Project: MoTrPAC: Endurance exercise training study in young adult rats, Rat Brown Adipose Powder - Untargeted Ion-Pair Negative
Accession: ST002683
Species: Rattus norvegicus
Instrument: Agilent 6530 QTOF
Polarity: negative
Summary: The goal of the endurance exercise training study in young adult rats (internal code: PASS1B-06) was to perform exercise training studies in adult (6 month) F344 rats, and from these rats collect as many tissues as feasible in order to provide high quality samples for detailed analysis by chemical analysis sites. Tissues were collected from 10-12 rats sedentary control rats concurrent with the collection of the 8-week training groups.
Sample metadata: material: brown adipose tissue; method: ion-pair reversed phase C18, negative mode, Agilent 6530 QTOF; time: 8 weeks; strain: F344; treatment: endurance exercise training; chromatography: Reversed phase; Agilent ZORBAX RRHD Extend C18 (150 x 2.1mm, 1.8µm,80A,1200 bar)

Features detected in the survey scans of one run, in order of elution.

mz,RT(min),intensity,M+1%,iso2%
417.120,10.83,3.9e3,28,-
660.012,10.83,3.3e3,-,-
480.114,10.83,2.8e3,-,-
401.899,10.83,2.2e3,-,-
889.862,10.85,2.1e3,-,-
755.075,10.86,5.3e3,25,9
804.885,10.88,2.5e3,-,-
700.158,10.88,2.2e3,-,-
766.068,10.90,6.4e3,25,-
634.930,10.90,5.1e3,17,-
624.905,10.90,3.1e3,-,-
621.918,10.90,2.4e3,28,40
628.913,10.90,2.3e3,-,-
558.900,10.90,2.2e3,28,-
612.948,10.91,1.1e4,16,6
1034.965,10.91,9.9e3,32,13
1012.985,10.91,9.5e3,25,8
1056.946,10.91,5.5e3,28,19
1078.930,10.91,4.1e3,30,-
606.931,10.91,3.0e3,21,-
697.924,10.91,2.9e3,26,-
549.952,10.91,2.8e3,14,-
561.908,10.91,2.5e3,-,-
1100.910,10.91,2.5e3,26,-
719.908,10.93,4.7e3,14,-
1023.182,10.93,3.1e3,-,-
521.007,10.93,3.0e3,-,-
713.170,10.93,2.7e3,44,-
739.202,10.93,2.4e3,36,-
938.023,10.95,4.6e3,37,26
497.075,10.95,2.6e3,-,-
750.132,10.96,3.5e3,-,-
652.046,10.98,1.2e4,20,-
941.031,10.98,4.2e3,41,58
929.075,10.98,4.1e3,39,31
674.028,11.00,2.7e3,36,-
748.115,11.04,1.0e4,30,-
462.192,11.08,5.8e3,27,16
917.085,11.13,3.2e3,32,25
772.178,11.14,4.7e3,32,-
